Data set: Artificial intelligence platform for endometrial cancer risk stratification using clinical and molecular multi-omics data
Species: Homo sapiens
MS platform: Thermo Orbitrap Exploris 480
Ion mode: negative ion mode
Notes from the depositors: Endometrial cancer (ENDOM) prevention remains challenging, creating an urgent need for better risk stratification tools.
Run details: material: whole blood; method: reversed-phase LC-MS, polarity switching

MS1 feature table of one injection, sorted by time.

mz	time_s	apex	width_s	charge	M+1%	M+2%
184.984	487	1.2e6	4	-	-	-
166.040	487	1.0e6	3	-	-	-
496.304	487	5.8e6	3	1	32	-
1097.677	487	5.0e6	3	1	61	-
660.348	487	3.4e6	4	1	36	-
554.300	487	3.1e6	3	-	-	-
466.294	487	3.0e6	3	1	44	-
1071.661	487	1.9e6	3	-	-	-
519.272	487	1.8e6	3	-	-	-
556.304	487	1.5e6	7	1	28	-
475.306	487	1.4e6	9	1	48	-
540.331	488	4.3e6	3	1	25	-
716.486	488	2.5e6	3	-	-	-
531.369	488	1.9e6	3	-	-	-
391.249	488	1.5e6	3	-	-	-
509.293	488	1.5e6	5	1	28	-
482.294	488	1.5e6	4	-	-	-
690.471	488	7.3e5	5	-	-	-
323.222	489	6.2e6	13	1	23	-
83.025	489	6.0e6	13	-	-	-
409.296	489	3.9e6	4	1	19	-
497.348	489	2.8e6	5	1	32	-
1044.612	489	2.2e6	5	1	39	-
740.486	489	1.8e6	3	1	58	-
315.163	489	1.6e6	3	-	-	-
591.353	489	1.6e6	4	1	38	-
624.202	489	1.3e6	3	-	-	-
301.202	489	1.3e6	3	-	-	-
242.080	489	9.1e5	11	-	-	-
373.238	489	8.7e5	9	-	-	-
447.311	489	7.6e5	5	-	-	-
464.348	489	7.2e5	3	-	-	-
501.306	489	6.4e5	3	-	-	-
327.233	489	5.6e6	4	1	26	-
450.262	489	4.3e6	4	1	29	-
543.273	489	2.4e6	5	1	40	-
469.333	489	1.8e6	4	-	-	-
291.196	489	1.6e6	5	-	-	-
1095.663	489	1.0e6	7	1	59	-
280.116	489	6.1e5	7	-	-	-
1145.677	490	7.3e6	3	1	68	25
319.228	490	6.5e6	4	1	23	-
578.301	490	4.1e6	8	1	35	36
277.144	490	4.0e6	4	1	20	-
840.575	490	3.4e6	4	1	44	-
684.348	490	3.1e6	3	1	42	-
606.282	490	1.8e6	4	1	33	-
267.233	490	1.5e6	7	-	-	-
365.233	490	9.2e5	9	-	-	-
177.165	490	8.7e5	3	-	-	-
552.273	490	7.7e5	4	-	-	-
371.280	490	6.6e5	3	-	-	-
160.893	490	6.2e5	26	-	-	-
595.385	490	6.1e5	3	-	-	-
1043.609	491	3.6e6	5	-	-	-
296.231	491	2.8e6	5	-	-	-
251.165	491	2.2e6	3	-	-	-
265.181	491	1.5e6	6	-	-	-
389.307	491	1.1e6	17	-	-	-
1121.678	491	6.3e6	3	1	58	26
483.312	491	2.3e6	4	-	-	-
393.264	491	8.1e5	13	-	-	-
438.298	491	7.9e5	4	-	-	-
496.336	491	7.0e5	9	-	-	-
269.628	492	2.9e6	5	2	29	-
468.273	492	2.5e6	3	1	20	-
338.242	492	1.7e6	17	-	-	-
361.274	492	1.5e6	5	1	37	-
540.263	492	1.1e6	5	-	-	-
816.575	492	1.0e6	5	-	-	-
469.316	492	9.4e5	7	-	-	-
111.009	492	7.5e5	11	-	-	-
519.332	492	7.0e5	13	-	-	-
519.273	493	5.1e6	5	1	28	-
224.069	493	2.4e6	5	-	-	-
369.264	493	2.3e6	4	-	-	-
556.299	493	1.7e6	7	1	36	-
1023.642	493	1.6e6	4	1	85	-
433.236	493	1.4e6	5	-	-	-
459.252	493	1.3e6	3	-	-	-
640.361	493	9.8e5	5	-	-	-
345.243	493	9.3e5	7	-	-	-
678.307	493	9.2e5	5	-	-	-
634.407	493	8.8e5	5	-	-	-
126.079	493	8.0e5	4	-	-	-
144.588	493	7.9e5	5	-	-	-
457.333	493	7.8e5	9	-	-	-
483.332	493	7.2e5	14	-	-	-
122.077	493	6.5e5	3	-	-	-
271.228	493	6.4e6	3	1	17	-
554.301	493	5.3e6	6	-	-	-
897.572	493	2.6e6	5	1	42	-
375.290	493	1.8e6	5	-	-	-
608.356	493	1.2e6	5	-	-	-
121.966	493	1.1e6	3	-	-	-
304.236	494	3.5e6	3	-	-	-
1083.661	494	1.6e6	4	-	-	-
628.362	495	5.6e6	5	1	38	-
716.486	495	4.9e6	4	1	46	-
191.020	495	4.6e6	11	-	-	-
